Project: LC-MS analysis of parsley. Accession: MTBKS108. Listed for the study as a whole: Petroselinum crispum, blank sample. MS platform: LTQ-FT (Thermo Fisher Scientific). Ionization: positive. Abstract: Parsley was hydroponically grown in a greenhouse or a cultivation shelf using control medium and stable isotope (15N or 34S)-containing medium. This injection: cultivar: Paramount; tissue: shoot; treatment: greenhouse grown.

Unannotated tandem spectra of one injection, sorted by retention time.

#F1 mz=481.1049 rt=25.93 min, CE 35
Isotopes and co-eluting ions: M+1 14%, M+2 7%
                  m/z RelativeIntensity [%]
             305.1282                     4
             352.0927                   100
             463.1629                     7

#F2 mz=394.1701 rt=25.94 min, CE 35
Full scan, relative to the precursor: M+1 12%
                  m/z RelativeIntensity [%]
             137.0589                     9
             144.9429                     4
             146.8943                     6
             156.8507                     3
             179.0345                    10
             196.9956                    99
             204.0013                     3
             214.1220                     3
             228.8578                    12
             232.0121                     8
             246.9808                    24
             262.9436                     3
             265.1080                     8
             281.1857                     3
             289.2521                     3
             301.1027                     3
             310.8202                     8
             313.2159                     7
             317.9845                     3
             319.1080                    13
             323.0125                    13
             333.8337                     4
             335.1205                     7
             341.3878                     3
             342.7466                     5
             347.8946                    10
             349.8787                    15
             353.3327                     3
             355.8110                     4
             357.0487                     4
             358.2665                    42
             358.8687                    17
             364.0762                   100
             366.2367                     3
             376.1151                    46
             376.9964                     4

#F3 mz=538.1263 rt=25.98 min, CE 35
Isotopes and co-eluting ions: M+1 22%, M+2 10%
                  m/z RelativeIntensity [%]
             231.0360                     6
             306.0818                    11
             317.1621                     5
             334.0431                   100
             409.0699                    74
             520.1620                    12

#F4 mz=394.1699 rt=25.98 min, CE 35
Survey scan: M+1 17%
                  m/z RelativeIntensity [%]
             136.9713                     9
             147.0608                     5
             151.0327                     4
             166.8963                     4
             179.1733                    20
             181.0103                    13
             196.9247                   100
             208.0137                     2
             213.8277                     3
             229.1219                     4
             237.2433                     3
             245.2404                     2
             247.0920                    24
             265.1589                     3
             275.1245                     3
             287.8600                     4
             295.1265                     2
             322.8888                    10
             330.2870                     8
             340.7492                    15
             350.0583                     3
             356.1331                     4
             357.9145                    17
             358.8132                    32
             362.0467                     4
             375.8986                    18
             376.7155                     5
             385.1264                     7

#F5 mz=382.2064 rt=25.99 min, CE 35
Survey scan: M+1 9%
                  m/z RelativeIntensity [%]
             131.9657                    19
             132.9998                    18
             137.0346                    28
             156.1042                     8
             167.0186                    91
             174.8423                    15
             180.9684                     8
             185.0505                     8
             191.1057                     8
             206.0656                     7
             213.0494                    22
             214.1405                    36
             220.2148                    39
             230.1406                     7
             237.1330                    10
             244.0982                     7
             245.1492                     8
             265.0953                    21
             279.9345                    15
             291.7583                    24
             293.0560                    73
             301.6920                     7
             309.1143                    15
             310.9222                    20
             316.8702                    12
             317.7516                    14
             337.1943                    15
             338.3633                     9
             341.0586                    12
             346.3046                    36
             347.0176                    55
             349.9402                     8
             354.4043                    13
             364.1991                   100
             365.1755                    34
             372.8347                    66

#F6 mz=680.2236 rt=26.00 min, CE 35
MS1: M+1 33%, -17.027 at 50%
                  m/z RelativeIntensity [%]
             254.9178                    39
             265.1242                     6
             269.1505                    13
             270.7077                    12
             280.8589                    43
             297.8900                    13
             298.9456                    62
             305.0547                     8
             306.7337                    46
             340.6671                    18
             346.9988                    13
             360.4318                     6
             364.2556                   100
             364.9067                    87
             370.7040                     7
             388.3115                     6
             436.8045                    11
             446.8798                     9
             452.9331                    21
             453.8804                     9
             454.9364                     7
             460.9067                    15
             470.9411                    35
             479.1235                    15
             488.9018                     7
             492.1057                     9
             512.2083                    16
             518.3586                     9
             525.0339                    14
             530.7991                     7
             582.1916                    10
             627.0135                     7
             640.2076                    15
             644.7299                    33
             662.0374                    91
             662.7983                    84

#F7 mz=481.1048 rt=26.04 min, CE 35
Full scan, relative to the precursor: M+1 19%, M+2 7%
                  m/z RelativeIntensity [%]
             305.2378                     4
             352.0528                   100
             463.1285                     7

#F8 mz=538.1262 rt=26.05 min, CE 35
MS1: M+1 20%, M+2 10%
                  m/z RelativeIntensity [%]
             231.0329                     7
             231.9782                     3
             305.9940                    10
             307.0979                     7
             317.0388                     4
             318.0558                     3
             334.0583                   100
             334.9917                    60
             409.0054                    84
             410.0731                    54
             520.1412                     8
             521.1269                    11

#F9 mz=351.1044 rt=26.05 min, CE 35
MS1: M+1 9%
                  m/z RelativeIntensity [%]
             126.9617                     6
             129.8822                     4
             130.8847                     3
             144.0787                     4
             156.0196                    12
             158.9318                     6
             166.1291                     5
             170.9922                     3
             174.9219                    13
             188.1974                    17
             189.1047                     7
             197.1182                     6
             209.0941                    40
             219.0351                   100
             222.0774                     5
             223.1678                     3
             231.9142                    17
             233.2092                     3
             249.0478                    10
             253.0248                    46
             266.0773                     4
             267.3268                     4
             267.9835                    10
             291.9595                     5
             293.1674                     7
             303.2836                     8
             305.1356                    38
             307.1086                    37
             308.9851                     5
             312.3624                     3
             317.2125                     6
             319.0424                     3
             323.1895                     8
             333.1228                    61
             334.2552                     9
             342.0805                     5

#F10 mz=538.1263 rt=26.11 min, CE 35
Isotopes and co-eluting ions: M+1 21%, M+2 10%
                  m/z RelativeIntensity [%]
             231.0393                     6
             306.0610                    11
             317.0416                     5
             334.0468                   100
             409.0707                    72
             520.1408                    10

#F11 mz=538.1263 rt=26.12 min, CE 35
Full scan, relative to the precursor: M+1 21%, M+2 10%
                  m/z RelativeIntensity [%]
             231.0471                     6
             232.1223                     2
             306.0518                    10
             307.0614                     6
             317.0469                     5
             318.1366                     3
             334.0018                   100
             335.0400                    65
             409.0960                    74
             410.1531                    56
             520.1384                     8
             521.1120                    10

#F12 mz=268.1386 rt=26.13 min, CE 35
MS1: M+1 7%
                  m/z RelativeIntensity [%]
              88.9998                    18
             134.0327                     2
             135.9950                    21
             150.1617                     4
             163.0237                     3
             170.0344                    16
             180.0096                     2
             182.0799                     6
             184.0299                     2
             190.1834                     3
             196.7813                    10
             222.0931                    10
             223.2426                     2
             224.2274                     3
             226.0986                     3
             226.8428                     2
             231.8014                    14
             232.9061                    64
             240.1450                     5
             250.3046                   100
             251.0479                    36
             252.0654                     4
             253.0390                     2
